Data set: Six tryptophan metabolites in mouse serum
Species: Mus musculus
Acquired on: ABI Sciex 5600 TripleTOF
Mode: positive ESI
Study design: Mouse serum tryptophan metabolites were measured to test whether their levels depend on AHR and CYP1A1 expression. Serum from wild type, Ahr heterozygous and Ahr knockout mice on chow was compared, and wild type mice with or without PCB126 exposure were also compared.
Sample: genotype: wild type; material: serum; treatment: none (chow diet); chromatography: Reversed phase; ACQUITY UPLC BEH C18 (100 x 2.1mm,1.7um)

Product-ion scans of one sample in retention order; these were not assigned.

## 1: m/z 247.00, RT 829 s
 mass/charge     Relative
-------------------------
    107.0890           17
    229.1414          100

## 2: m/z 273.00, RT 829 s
 mass/charge     Relative
-------------------------
     95.0860          100

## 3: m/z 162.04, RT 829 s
 mass/charge     Relative
-------------------------
     73.0276          100
     99.9726           22
    115.9613            6
    116.0724           82

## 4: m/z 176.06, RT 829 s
 mass/charge     Relative
-------------------------
    160.1020          100

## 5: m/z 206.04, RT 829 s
 mass/charge     Relative
-------------------------
    123.0793          100

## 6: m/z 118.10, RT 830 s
 mass/charge     Relative
-------------------------
     57.9324            4
     58.0656          100
     59.0719           20
     61.9235           17
     72.9339            5
     76.9316           19

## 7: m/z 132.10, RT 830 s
 mass/charge     Relative
-------------------------
     61.9241            4
     62.9273          100
    103.9518           50

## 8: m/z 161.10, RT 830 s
 mass/charge     Relative
-------------------------
     91.0507           32
    115.0548           48
    133.0654           65
    133.0992           39
    146.0794           27
    161.0966          100

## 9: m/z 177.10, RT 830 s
 mass/charge     Relative
-------------------------
     65.0335           11
     91.0570            4
    131.0831           27
    149.0223          100

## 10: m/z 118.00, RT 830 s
 mass/charge     Relative
-------------------------
     55.9340            7
     56.0500            5
     58.0640          100
     59.0738           25
     61.9261            7
     76.9310            6

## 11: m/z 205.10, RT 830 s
 mass/charge     Relative
-------------------------
     65.0381            2
     67.0547            5
     77.0375            2
     79.0483            4
     93.0695            6
    123.0780          100
    148.9812            2
    149.0208            7
    159.0945           10
    187.1429            3

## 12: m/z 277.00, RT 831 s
 mass/charge     Relative
-------------------------
     55.0532           98
     81.0748           30
     86.0995           91
    119.0513           72
    217.1572           97
    231.1758          100

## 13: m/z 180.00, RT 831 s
 mass/charge     Relative
-------------------------
     73.0254          100
     93.0587           25

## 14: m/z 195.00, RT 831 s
 mass/charge     Relative
-------------------------
     51.0219            4
     57.0696            6
     65.0398           14
     77.0371           63
     91.0557            6
     95.0476           71
    107.0532            8
    121.0282           79
    139.0434           24
    149.0585           24
    149.0674            5
    152.0621            7
    163.0748           27
    167.0696          100

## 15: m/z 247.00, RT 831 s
 mass/charge     Relative
-------------------------
     86.0943            6
    187.1477           67
    229.1550          100

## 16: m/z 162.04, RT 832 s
 mass/charge     Relative
-------------------------
     57.9328            4
     70.0645           29
     73.0286          100
     98.9624           34
    116.0673           50
    146.0977           28

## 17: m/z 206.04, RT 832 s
 mass/charge     Relative
-------------------------
    123.0854          100
    124.0819          100

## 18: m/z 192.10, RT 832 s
 mass/charge     Relative
-------------------------
    166.0747           47
    190.0690          100

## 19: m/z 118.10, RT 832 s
 mass/charge     Relative
-------------------------
     57.9312            3
     58.0649          100
     59.0715           14
     59.9303           18
     72.9315            8
     76.9295            2
     76.9347            6

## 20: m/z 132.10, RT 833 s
 mass/charge     Relative
-------------------------
     61.9287           19
     62.9284          100

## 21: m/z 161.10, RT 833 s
 mass/charge     Relative
-------------------------
     91.0549           18
    119.0843           63
    133.0658          100
    161.1015           37

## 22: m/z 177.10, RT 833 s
 mass/charge     Relative
-------------------------
     65.0380            7
    121.0277           20
    131.0935           31
    149.0186          100

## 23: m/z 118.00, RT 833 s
 mass/charge     Relative
-------------------------
     55.9348            7
     58.0656          100
     59.0699            2
     59.0741           17
     61.9333           15

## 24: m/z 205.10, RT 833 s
 mass/charge     Relative
-------------------------
     95.0463            4
    123.0792          100
    159.1193           10

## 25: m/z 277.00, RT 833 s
 mass/charge     Relative
-------------------------
    277.1199          100
    277.2191           25
    277.2309           33

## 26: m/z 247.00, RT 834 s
 mass/charge     Relative
-------------------------
    229.1423          100

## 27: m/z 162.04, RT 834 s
 mass/charge     Relative
-------------------------
     73.0251          100
     73.0309           36
    116.0776           46
    117.0647           35

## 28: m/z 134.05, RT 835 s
 mass/charge     Relative
-------------------------
     64.9250          100

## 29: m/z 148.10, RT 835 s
 mass/charge     Relative
-------------------------
    107.0634          100

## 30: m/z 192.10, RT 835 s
 mass/charge     Relative
-------------------------
    153.0661          100
    190.0703           74

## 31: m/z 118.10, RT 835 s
 mass/charge     Relative
-------------------------
     58.0643          100
     59.0727           15
     59.9288           11

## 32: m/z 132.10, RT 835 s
 mass/charge     Relative
-------------------------
     62.9268           52
    103.9563          100

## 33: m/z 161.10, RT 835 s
 mass/charge     Relative
-------------------------
     77.0394           51
    133.0677          100

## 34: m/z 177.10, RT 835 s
 mass/charge     Relative
-------------------------
    159.1140          100

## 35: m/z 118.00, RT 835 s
 mass/charge     Relative
-------------------------
     58.0646          100

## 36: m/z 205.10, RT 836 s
 mass/charge     Relative
-------------------------
     67.0533            7
    117.0766            6
    123.0812          100

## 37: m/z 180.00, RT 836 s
 mass/charge     Relative
-------------------------
    180.1155          100

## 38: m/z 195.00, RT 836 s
 mass/charge     Relative
-------------------------
     77.0379           75
     95.0490          100
    121.0247           73
    149.0651           62
    149.1008           28
    167.0714           22

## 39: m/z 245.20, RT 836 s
 mass/charge     Relative
-------------------------
    105.0667          100

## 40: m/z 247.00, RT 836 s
 mass/charge     Relative
-------------------------
    229.1445          100

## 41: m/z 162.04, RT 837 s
 mass/charge     Relative
-------------------------
     57.9329            5
     73.0282          100
    116.0676           60

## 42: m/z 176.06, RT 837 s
 mass/charge     Relative
-------------------------
    160.1109          100

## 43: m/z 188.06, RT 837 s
 mass/charge     Relative
-------------------------
    101.9547          100

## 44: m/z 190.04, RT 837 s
 mass/charge     Relative
-------------------------
    190.1557          100

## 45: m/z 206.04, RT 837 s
 mass/charge     Relative
-------------------------
     73.0280          100
    124.0788           33

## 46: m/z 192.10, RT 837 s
 mass/charge     Relative
-------------------------
    131.0677          100

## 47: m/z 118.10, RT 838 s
 mass/charge     Relative
-------------------------
     57.9361            3
     58.0641          100
     59.0709           50
     59.9274           14
     72.9400            6
     76.9309           29

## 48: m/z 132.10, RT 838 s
 mass/charge     Relative
-------------------------
     61.9259           17
     62.9278          100
    102.9549            5
    103.9595           15

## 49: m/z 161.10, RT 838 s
 mass/charge     Relative
-------------------------
    133.0711          100
    133.1012           67
    145.0728           70

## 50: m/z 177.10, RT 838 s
 mass/charge     Relative
-------------------------
     65.0402           29
     91.0532           23
     93.0335           21
     94.8985           11
    149.0207          100

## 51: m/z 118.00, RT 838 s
 mass/charge     Relative
-------------------------
     58.0646          100
     59.0734           29
     59.9304           20
     72.9348            8
     76.9316           15
     91.0519            4

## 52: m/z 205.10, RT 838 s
 mass/charge     Relative
-------------------------
     67.0577           17
    105.0667            8
    119.0801           11
    121.0969            3
    123.0775          100
    133.1004            3
    135.1167            6
    189.1118            4

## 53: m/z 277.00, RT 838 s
 mass/charge     Relative
-------------------------
     57.0664           25
     93.0716           25
    105.0713           30
    119.0842           39
    133.0979           57
    135.0790           15
    161.0971          100
    163.0770           42
    165.0477           17
    179.1094           40
    203.1059           47
    221.1142           68
    221.1290           15
    259.2360           42

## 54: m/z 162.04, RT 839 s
 mass/charge     Relative
-------------------------
     57.9327           11
     58.9395           12
     73.0284          100
    116.0681           65
    146.0969           18

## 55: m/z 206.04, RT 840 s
 mass/charge     Relative
-------------------------
     73.0302           11
     98.9771           12
    115.0523            7
    123.0755          100
    124.0815           28

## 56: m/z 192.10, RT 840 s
 mass/charge     Relative
-------------------------
     77.0374          100
    120.0782           42

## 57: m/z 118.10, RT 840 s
 mass/charge     Relative
-------------------------
     55.9358            1
     57.9316            6
     58.0658          100
     59.0735           31
     59.9303           25
     61.9280            9
     72.9351            7
     76.9332           15

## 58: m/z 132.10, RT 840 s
 mass/charge     Relative
-------------------------
     61.9262            2
     62.9286          100
     86.0954            3
     90.9026           30
    103.9453            9
    103.9541           16
    103.9623            3

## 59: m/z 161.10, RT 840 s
 mass/charge     Relative
-------------------------
     57.9317           26
     79.0531           41
    105.0629           23
    105.0723           35
    117.0702           37
    119.0849           25
    128.0549           13
    128.0645           13
    133.0632          100
    145.0750           14
    146.0790           55
    161.1014           65

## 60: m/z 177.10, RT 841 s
 mass/charge     Relative
-------------------------
     57.9344           16
     65.0430           17
     91.0529           18
     93.0707           15
    100.9550            5
    105.0672           21
    135.9258           79
    149.0205          100
    159.0850           53

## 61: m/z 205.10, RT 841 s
 mass/charge     Relative
-------------------------
     67.0565           10
     75.9534            4
     91.0521            8
     93.0755            7
     95.0849           17
    105.0675            5
    107.0851            4
    117.0756            4
    123.0797          100
    130.0843           10
    133.0977            4
    149.0265           15
    157.1001            2
    187.1453            9

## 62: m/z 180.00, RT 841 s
 mass/charge     Relative
-------------------------
    108.0829          100

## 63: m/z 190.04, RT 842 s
 mass/charge     Relative
-------------------------
    190.1623          100

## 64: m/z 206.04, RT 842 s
 mass/charge     Relative
-------------------------
     73.0277           38
    105.0714           46
    124.0780          100

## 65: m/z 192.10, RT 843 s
 mass/charge     Relative
-------------------------
     55.0535          100

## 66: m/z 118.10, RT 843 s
 mass/charge     Relative
-------------------------
     58.0644          100
     59.0722           31
     59.9302           15
     61.9316            5
     71.9275            5
     72.9373            4
     76.9325           27

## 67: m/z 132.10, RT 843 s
 mass/charge     Relative
-------------------------
     61.9271           12
     62.9281          100
     72.9318            2
    102.9552           14
    103.9559           38

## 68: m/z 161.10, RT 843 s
 mass/charge     Relative
-------------------------
     77.0447            5
     79.0517           10
    105.0736            6
    119.0843           25
    133.0600           49
    133.1023           32
    146.0830            7
    161.1031          100

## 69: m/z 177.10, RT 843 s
 mass/charge     Relative
-------------------------
     57.9305           15
     65.0389           16
     91.0549           23
     94.8981           13
    121.0286           45
    135.1105           24
    135.9329           32
    149.0233          100

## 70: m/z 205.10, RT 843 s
 mass/charge     Relative
-------------------------
     67.0533            1
     79.0539            4
     95.0873            2
    121.1019            4
    123.0790          100
    135.1178            8
    141.0755            6
    149.0202            2

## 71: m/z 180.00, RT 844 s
 mass/charge     Relative
-------------------------
     93.0645          100
    120.0780           28

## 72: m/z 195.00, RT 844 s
 mass/charge     Relative
-------------------------
     51.0211            8
     57.0657            5
     65.0397           11
     77.0371           59
     93.0379           28
     95.0474           97
    105.0670            9
    121.0262          100
    123.0798           22
    138.0692            5
    149.0555           19
    149.0676           16
    163.0759           33
    167.0695           89

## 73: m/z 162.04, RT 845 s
 mass/charge     Relative
-------------------------
     72.0455            3
     73.0274          100
     88.0724            7
     98.9544           11
    116.0702           54
    120.0889           16
    146.0973           19

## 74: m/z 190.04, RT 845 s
 mass/charge     Relative
-------------------------
    190.1520          100

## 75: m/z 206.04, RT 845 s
 mass/charge     Relative
-------------------------
    124.0825          100

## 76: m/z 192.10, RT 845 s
 mass/charge     Relative
-------------------------
    148.0998          100

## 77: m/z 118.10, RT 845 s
 mass/charge     Relative
-------------------------
     58.0640          100
     59.0714           36
     59.9279           23
     61.9266            3
     72.9383            7
     76.9319           10
     89.9357            6

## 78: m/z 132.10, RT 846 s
 mass/charge     Relative
-------------------------
     62.9284          100
     86.0919            3
     90.0439            6
    103.9528           15

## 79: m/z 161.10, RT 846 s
 mass/charge     Relative
-------------------------
     59.9291            8
     65.0394           25
     72.0413           18
     77.0384           46
     91.0514          100
    105.0634           21
    105.0740           86
    119.0864           69
    128.0576           36
    133.0608           97
    133.0991           12
    146.0790           38
    161.0961           80

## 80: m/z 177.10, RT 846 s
 mass/charge     Relative
-------------------------
     65.0366           20
     91.0519           12
    115.0514           40
    121.0292           20
    121.1011           55
    149.0241          100

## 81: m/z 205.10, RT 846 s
 mass/charge     Relative
-------------------------
     65.0372            4
    117.0647            9
    123.0796          100
    131.0834            4
    135.0777            4
    141.0659            6
    145.0950            8
    149.0220            4
    169.0994            7
    187.1047            7

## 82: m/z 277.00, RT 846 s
 mass/charge     Relative
-------------------------
    124.9991           40
    153.0064            8
    156.9746           18
    170.9924           22
    181.0195           19
    209.9351           28
    221.1131            8
    223.9959           11
    239.9918           16
    240.0958          100
    240.9951            8
    241.1104           12
    256.0177           19
    268.9976            9

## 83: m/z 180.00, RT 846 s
 mass/charge     Relative
-------------------------
     57.9337           40
     73.0250          100

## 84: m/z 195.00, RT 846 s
 mass/charge     Relative
-------------------------
     55.0534            4
     65.0355           12
     69.0660            2
     77.0367           83
     81.0649            7
     93.0329           13
     95.0462          100
    121.0273           91
    149.0576           21
    163.0724           19
    167.0686           87

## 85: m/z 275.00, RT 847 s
 mass/charge     Relative
-------------------------
     57.0705           24
     86.0947           23
    105.0707           31
    124.9944           31
    159.9113           20
    177.9156           35
    179.9237           40
    183.1760           41
    184.0737          100
    235.9979           25
    236.9938           84
    240.0992           37
    256.0068           19
    257.1978           19

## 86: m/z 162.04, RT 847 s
 mass/charge     Relative
-------------------------
     73.0274          100
     92.0541           17

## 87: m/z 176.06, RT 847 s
 mass/charge     Relative
-------------------------
    176.1412          100

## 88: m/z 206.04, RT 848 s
 mass/charge     Relative
-------------------------
    129.0670          100

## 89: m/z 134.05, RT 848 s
 mass/charge     Relative
-------------------------
     64.9259          100

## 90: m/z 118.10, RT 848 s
 mass/charge     Relative
-------------------------
     55.9330            4
     58.0642          100
     59.0733           41
     59.9291            8
     61.9269           16
     72.0431            4
     76.9325           11
     89.9454           10

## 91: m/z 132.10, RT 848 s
 mass/charge     Relative
-------------------------
     61.9285           21
     62.9282          100
    103.9552           25
